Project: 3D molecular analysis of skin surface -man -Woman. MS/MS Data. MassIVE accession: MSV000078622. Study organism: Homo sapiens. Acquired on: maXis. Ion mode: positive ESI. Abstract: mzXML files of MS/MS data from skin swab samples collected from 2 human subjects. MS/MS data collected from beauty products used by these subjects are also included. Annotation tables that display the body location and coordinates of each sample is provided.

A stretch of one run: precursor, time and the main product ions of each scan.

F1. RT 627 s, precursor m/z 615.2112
strong (>30%): 226.944 218.088 265.967 525.730 611.451 357.073 362.924 409.233 582.431 612.209

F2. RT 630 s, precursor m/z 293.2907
strong (>30%): 226.950
medium (5-30%): 158.961 291.186 142.115 224.976 273.215 160.137 223.004 227.947 142.136

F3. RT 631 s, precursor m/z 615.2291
strong (>30%): 226.954 107.966 403.045 545.221 389.896 233.921
medium (5-30%): 612.480 389.861 611.485 611.918

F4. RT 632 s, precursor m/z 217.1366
strong (>30%): 196.956 186.096 215.058

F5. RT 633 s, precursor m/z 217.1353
strong (>30%): 215.169

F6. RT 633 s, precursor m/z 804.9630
strong (>30%): 226.951 430.914 697.437 158.966
medium (5-30%): 566.873 265.974 227.954 265.948 465.198 362.929

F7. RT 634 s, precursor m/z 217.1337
strong (>30%): 146.095 82.799 215.043

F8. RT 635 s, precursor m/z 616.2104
strong (>30%): 226.944 614.386 261.130 566.914 612.459 613.337 537.898 261.073 528.950 197.981

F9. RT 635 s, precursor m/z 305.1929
strong (>30%): 303.108 148.905 248.126 172.008
medium (5-30%): 147.984

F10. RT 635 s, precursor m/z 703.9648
strong (>30%): 430.909 226.952 362.926 498.899 158.961 566.885 447.408
medium (5-30%): 702.144 163.937 634.867

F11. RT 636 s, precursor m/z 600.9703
strong (>30%): 362.916 430.917 226.949 212.968 158.957 230.925 466.203 200.995 597.394 564.848

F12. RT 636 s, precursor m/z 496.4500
strong (>30%): 226.953 362.928 158.962 451.373 90.975 384.916 430.929 494.325
medium (5-30%): 363.938 458.936

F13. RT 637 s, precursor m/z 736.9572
strong (>30%): 226.950 566.901 381.293 498.902 362.930 158.973 294.952 409.243 605.951 696.293

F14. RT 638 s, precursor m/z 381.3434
strong (>30%): 379.210 226.945 245.102 315.026 313.932 336.923 379.275 243.948
medium (5-30%): 253.034

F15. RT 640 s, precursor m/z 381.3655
strong (>30%): 227.981 226.950 338.335 175.948 349.188 379.110 242.915 311.923 243.929

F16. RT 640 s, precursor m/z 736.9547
strong (>30%): 430.908 226.948 605.888 504.325 733.832 294.938 329.229 379.922 273.082 381.297

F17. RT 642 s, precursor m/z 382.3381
strong (>30%): 158.965 245.125 243.051 243.936 334.001 226.948

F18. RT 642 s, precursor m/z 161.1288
strong (>30%): 146.082 90.999 145.070 120.077 106.062 140.060

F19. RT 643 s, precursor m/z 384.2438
strong (>30%): 381.297 215.050 382.298 255.097 381.258 132.981 343.106 181.077 272.064 342.127

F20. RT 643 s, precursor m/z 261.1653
strong (>30%): 165.473 259.072

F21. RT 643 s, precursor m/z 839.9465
strong (>30%): 226.952 702.861 362.926 431.918 498.886
medium (5-30%): 430.913 758.399 770.868 158.988 566.901
